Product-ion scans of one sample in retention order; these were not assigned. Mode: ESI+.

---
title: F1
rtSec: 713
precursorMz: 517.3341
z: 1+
productMz: [433.302,459.302,500.318,461.212,499.326,472.416,508.321,485.292,482.358,373.191,300.284,471.458,374.194,481.440]
h: [999,986,912,763,659,536,341,307,261,238,220,169,168,145]

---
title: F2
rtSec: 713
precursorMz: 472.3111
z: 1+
productMz: [409.279,457.146,455.280,437.274,458.143,391.271,120.003,260.881,109.004,166.175,231.249,265.008,218.872,305.715]
h: [999,728,233,225,211,174,165,155,140,137,137,134,128,125]

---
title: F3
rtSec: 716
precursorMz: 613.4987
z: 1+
productMz: [318.221,358.028,357.101,557.316,356.075,596.375,613.494,355.151,595.597,556.173,555.427,597.205,550.668,599.193]
h: [999,799,654,557,465,453,359,332,315,196,174,158,157,155]

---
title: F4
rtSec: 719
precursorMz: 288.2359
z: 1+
productMz: [271.138,106.082,270.253,227.200,269.284,177.082,245.304,88.103,259.235,178.100,246.225,260.276,242.165,256.296]
h: [999,947,502,340,303,210,210,163,119,100,92,86,72,70]

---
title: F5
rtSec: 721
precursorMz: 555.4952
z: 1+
productMz: [538.481,521.516,520.457,499.100,539.457,537.387,503.398,547.042]
h: [999,278,261,129,111,104,88,40]

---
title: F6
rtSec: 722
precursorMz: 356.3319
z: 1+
productMz: [286.013,285.014,287.011,108.045,145.962,151.108,215.845,151.186,95.052,212.077,213.749]
h: [999,355,306,302,159,142,139,137,135,129,128]

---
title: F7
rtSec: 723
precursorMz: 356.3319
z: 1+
productMz: [311.279,339.329,274.187,338.336,324.292,296.243,268.006,266.889,300.127,293.277,255.192,310.329,186.129,299.156]
h: [999,917,756,693,335,324,267,243,232,213,210,203,150,146]

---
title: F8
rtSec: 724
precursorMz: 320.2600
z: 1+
productMz: [303.217,302.289,288.212,285.158,264.145,262.072,179.166,257.209,149.099,220.251,260.219]
h: [999,429,109,99,90,67,61,49,48,47,44]

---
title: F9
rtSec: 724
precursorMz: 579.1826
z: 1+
productMz: [579.183,523.119,391.023,358.997,547.155,449.154,260.995,369.187,147.119,331.001,491.092,467.056,393.091,239.050]
h: [999,826,616,585,456,370,362,225,189,177,153,146,68,58]

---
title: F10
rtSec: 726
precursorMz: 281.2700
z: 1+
productMz: [264.200,246.187,263.181,222.146]
h: [999,361,105,46]

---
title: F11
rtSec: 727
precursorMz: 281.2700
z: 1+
productMz: [264.200,246.206,263.252]
h: [999,462,111]

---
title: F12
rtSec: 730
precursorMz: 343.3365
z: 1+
productMz: [280.220,271.304,325.325,243.251,298.251,326.303]
h: [999,143,137,68,65,44]

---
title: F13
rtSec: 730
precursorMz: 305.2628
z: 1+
productMz: [287.227,151.018,288.229,269.226,277.325,286.324,245.274,249.178,205.125,179.119,259.307,273.312,235.294,133.086]
h: [999,493,405,281,217,153,132,113,98,96,87,74,69,63]

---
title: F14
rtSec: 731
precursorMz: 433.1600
productMz: [377.068,279.068,321.004,245.005,433.162,223.002,215.097,335.169,415.323]
h: [999,347,344,142,125,111,111,90,44]

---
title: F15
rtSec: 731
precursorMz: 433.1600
productMz: [377.056,320.973,279.060,244.969,215.073,335.208,223.054,322.908]
h: [999,363,325,165,115,102,101,43]

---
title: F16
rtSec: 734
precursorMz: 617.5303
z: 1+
productMz: [585.266,586.269,377.154,557.271,445.729,133.087,172.170,508.365,159.805,117.040,456.722,129.017,95.084,131.859]
h: [999,294,236,147,60,58,57,56,50,47,46,46,45,44]

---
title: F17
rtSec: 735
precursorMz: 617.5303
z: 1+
productMz: [585.338,600.483,320.329,586.402,599.459,601.267,573.410,606.801,554.249,519.774,581.831,491.286,560.072]
h: [999,293,249,214,184,83,83,58,58,55,50,49,41]

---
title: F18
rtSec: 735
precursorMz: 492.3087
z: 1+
productMz: [447.211,195.038,353.191,391.146,116.969,184.074]
h: [999,225,123,96,75,73]

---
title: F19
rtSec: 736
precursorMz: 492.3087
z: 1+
productMz: [447.187,194.966,474.300,475.217,483.936,282.272]
h: [999,875,182,140,50,45]

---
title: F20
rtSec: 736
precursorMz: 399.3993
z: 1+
productMz: [199.075,213.057,299.165,381.211,143.011,125.000,296.300,98.986,109.102,222.068,132.849,109.944,194.918,343.081]
h: [999,554,277,202,138,110,100,92,76,75,71,69,65,64]

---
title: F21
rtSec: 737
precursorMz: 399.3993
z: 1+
productMz: [200.169,299.128,381.262,198.997,255.178,296.303]
h: [999,874,151,109,58,42]

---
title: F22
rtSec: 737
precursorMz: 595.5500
productMz: [578.144,108.046,502.108,311.318,503.112,155.106,198.921,181.027,403.286,388.319,287.820,202.139]
h: [999,469,214,84,59,53,51,49,49,47,47,46]

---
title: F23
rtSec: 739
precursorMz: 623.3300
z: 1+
productMz: [117.011,417.163,623.324,361.100,353.191,387.153,165.033,434.162,215.085,323.180,147.022,331.089,159.022,433.158]
h: [999,671,464,454,237,190,152,151,147,124,119,114,103,101]

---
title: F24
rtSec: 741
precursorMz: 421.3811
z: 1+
productMz: [393.091,337.027,361.124,155.013,176.073,421.377,137.002,321.148,204.068,218.083,376.262,109.102,351.139,304.859]
h: [999,686,197,145,124,101,87,84,74,71,70,66,63,58]

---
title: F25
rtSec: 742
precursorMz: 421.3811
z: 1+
productMz: [222.210,403.282,393.101,404.229,375.238,285.243,218.073,389.147,365.142,361.234,394.035,172.108,385.200,379.179]
h: [999,972,873,335,195,186,163,129,111,105,81,65,57,47]

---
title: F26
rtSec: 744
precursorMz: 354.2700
productMz: [103.077,354.275,285.013,163.134,282.218,264.209]
h: [999,75,54,49,45,43]

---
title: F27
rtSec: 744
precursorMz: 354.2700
productMz: [103.036,337.234,175.031,336.201,282.177,309.214,266.967,318.206,280.987,322.242,298.142,210.815]
h: [999,497,451,323,309,212,185,109,81,58,51,45]

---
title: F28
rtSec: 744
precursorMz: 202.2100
productMz: [202.080,202.209,201.207,202.110,202.155,202.169,202.033,202.006,201.073,202.128]
h: [999,350,202,14,12,8,8,6,5,5]

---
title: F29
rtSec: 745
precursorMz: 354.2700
productMz: [103.050,175.147,336.320,282.208,337.212,309.232,267.025,318.276,281.146,308.335,322.251,264.316,313.219,319.236]
h: [999,737,513,423,348,282,261,162,148,96,73,49,45,45]

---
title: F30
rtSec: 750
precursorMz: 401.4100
productMz: [383.261,201.224,355.192,202.235,200.197,384.237,356.260,301.199,357.156,373.267,339.286,299.184,345.171,338.272]
h: [999,674,539,368,356,324,261,226,213,149,140,134,133,127]

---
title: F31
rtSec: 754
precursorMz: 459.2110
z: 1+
productMz: [403.151,353.194,387.195,441.328,442.397]
h: [999,572,378,87,53]

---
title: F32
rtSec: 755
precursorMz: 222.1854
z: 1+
productMz: [222.185,190.124,194.128,95.086,176.117,179.110,200.205,156.850,137.062,155.078]
h: [999,33,28,13,13,11,11,10,9,9]

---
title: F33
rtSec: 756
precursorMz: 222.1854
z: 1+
productMz: [204.096,205.066,165.128,166.106,194.183,164.074,178.227,176.215,180.226,175.177,161.111,137.156,205.810,179.229]
h: [999,586,399,275,238,162,102,96,80,70,56,55,53,42]

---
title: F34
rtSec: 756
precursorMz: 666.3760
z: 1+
productMz: [621.317,509.190,565.254,335.181,279.117,271.209,453.128,433.158]
h: [999,383,155,98,81,65,64,48]

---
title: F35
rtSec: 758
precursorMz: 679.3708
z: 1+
productMz: [662.494,661.366,623.259]
h: [999,178,55]

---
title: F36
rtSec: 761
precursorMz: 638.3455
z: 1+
productMz: [582.253,526.190,581.247,146.119,393.092,525.187,394.096]
h: [999,270,163,147,107,97,53]

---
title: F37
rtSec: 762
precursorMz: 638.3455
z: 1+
productMz: [582.318,621.358,581.316,593.290,583.351,620.317,526.231,439.354]
h: [999,306,190,84,70,67,55,48]

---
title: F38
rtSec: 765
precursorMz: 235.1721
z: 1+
productMz: [217.156,179.092,192.973,149.193,207.224,175.150,161.184,135.103,137.137]
h: [999,844,299,63,59,58,55,46,42]

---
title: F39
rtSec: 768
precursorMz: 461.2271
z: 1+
productMz: [461.227,353.192,405.164,165.033,297.129,241.065]
h: [999,445,177,90,46,30]

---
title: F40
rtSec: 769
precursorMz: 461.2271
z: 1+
productMz: [405.156,353.192]
h: [999,970]

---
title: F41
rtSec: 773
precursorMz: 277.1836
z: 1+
productMz: [221.085,259.145,219.081,241.258,163.096,231.166,260.173,203.143,165.099,149.103,161.157,179.198,235.207,217.141]
h: [999,519,424,142,126,108,105,85,64,58,54,49,44,44]

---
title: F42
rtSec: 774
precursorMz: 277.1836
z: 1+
productMz: [221.088,259.148,219.121,231.190,260.242,241.155,203.075,149.125,163.087,165.056,217.077,249.113,135.067,179.067]
h: [999,456,355,136,125,106,96,85,68,64,63,52,51,51]

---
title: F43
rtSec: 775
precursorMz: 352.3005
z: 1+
productMz: [335.236,334.276,307.288,294.365,165.079,317.389,320.274,306.163,289.233,296.191,316.294,282.131,293.111,308.254]
h: [999,686,350,170,167,153,123,105,98,94,79,47,46,41]

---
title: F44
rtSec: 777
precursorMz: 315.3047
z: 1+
productMz: [187.114,269.194,298.220,235.209,270.248,165.052,194.026,185.116,239.174,160.943,172.110,184.073,249.879]
h: [999,691,391,386,365,329,293,282,282,281,268,260,258]

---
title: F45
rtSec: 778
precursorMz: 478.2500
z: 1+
productMz: [422.150,433.389,461.235,421.012,200.145,201.219,460.297,202.229,449.158,415.080,469.839,446.274,393.264,418.376]
h: [999,351,330,289,267,259,204,175,127,106,104,98,90,74]

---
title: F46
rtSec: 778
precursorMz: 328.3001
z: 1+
productMz: [98.985,297.806,209.807,204.965,207.953]
h: [999,113,111,109,108]

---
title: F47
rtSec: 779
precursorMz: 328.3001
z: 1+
productMz: [253.024,250.985,310.281,311.215,283.198,251.991,175.060,296.193,255.248,177.057,301.147]
h: [999,608,430,385,368,298,109,92,57,45,40]

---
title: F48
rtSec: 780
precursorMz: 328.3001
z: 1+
productMz: [252.994,251.005,311.185,283.191,251.969,310.206,174.993,282.250,296.225,319.374,284.032,177.108,272.085,268.322]
h: [999,598,378,293,252,236,128,109,86,85,72,62,60,52]

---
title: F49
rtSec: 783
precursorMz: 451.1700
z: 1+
productMz: [395.108,387.227,433.178,331.143]
h: [999,689,572,56]

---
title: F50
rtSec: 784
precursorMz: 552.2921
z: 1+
productMz: [451.169,395.106,387.197,433.159]
h: [999,187,142,103]

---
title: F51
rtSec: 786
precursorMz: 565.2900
productMz: [282.282,299.309,310.314,327.341,451.169,509.227,281.298,309.330,271.209,279.116,395.103,335.178,453.123,547.555]
h: [999,965,939,925,668,494,453,418,101,69,63,55,50,46]

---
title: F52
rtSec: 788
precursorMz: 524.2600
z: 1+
productMz: [108.046,482.184,426.120,469.121,425.116,195.043,179.048,120.983,239.046,145.122,127.982,434.471,145.161]
h: [999,875,768,645,489,367,354,305,269,175,162,162,158]

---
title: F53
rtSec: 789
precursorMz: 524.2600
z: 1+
productMz: [451.165,507.281,482.189,506.244,469.108,505.593,479.146,492.095,481.335,514.953,461.354,480.383,466.355,267.286]
h: [999,644,609,468,331,217,162,108,94,84,74,71,55,52]

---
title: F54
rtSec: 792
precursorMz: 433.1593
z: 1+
productMz: [377.108,321.017,279.099,244.969,215.118,335.156,223.021,322.982]
h: [999,402,155,80,56,53,44,42]

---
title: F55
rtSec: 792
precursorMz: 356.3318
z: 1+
productMz: [338.332,339.253,311.265,318.364,310.297,320.325,296.197,268.109,293.300,267.091,321.374,269.087,255.252,228.227]
h: [999,661,596,266,261,258,228,226,201,162,153,144,139,133]

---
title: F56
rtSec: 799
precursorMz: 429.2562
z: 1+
productMz: [98.985,359.032,208.955,341.022,149.046,383.297,167.058,318.924,411.295]
h: [999,674,399,226,193,94,74,54,51]

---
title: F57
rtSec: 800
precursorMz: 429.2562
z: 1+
productMz: [341.028,318.952,411.378,383.355,412.217,373.266,233.206,208.945,397.225,420.992,359.099,387.341,365.345]
h: [999,912,501,381,171,167,143,94,68,66,52,41,41]

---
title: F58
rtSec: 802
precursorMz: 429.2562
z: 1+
productMz: [341.007,318.884,411.265,383.317,412.260,233.131,393.391,397.270,369.157,359.005,384.358,341.913,209.078,229.251]
h: [999,483,421,238,142,127,67,67,67,64,61,53,49,48]

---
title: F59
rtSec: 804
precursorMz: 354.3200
productMz: [318.244,103.077]
h: [999,268]

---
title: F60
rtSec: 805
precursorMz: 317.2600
productMz: [299.133,300.137,271.229,261.151,245.035,233.172,289.266,174.984,232.131,256.996,281.268,301.180,187.161,307.864]
h: [999,377,369,363,205,184,168,120,110,98,84,84,83,78]

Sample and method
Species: Mus musculus
Mass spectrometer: LTQ Orbitrap Velos
Study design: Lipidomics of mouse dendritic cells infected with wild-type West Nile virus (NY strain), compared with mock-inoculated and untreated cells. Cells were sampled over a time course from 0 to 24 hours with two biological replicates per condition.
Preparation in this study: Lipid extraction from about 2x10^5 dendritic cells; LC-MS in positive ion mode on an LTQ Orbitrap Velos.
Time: 24 h
Treatment: mock inoculum
Material: dendritic cells
Method: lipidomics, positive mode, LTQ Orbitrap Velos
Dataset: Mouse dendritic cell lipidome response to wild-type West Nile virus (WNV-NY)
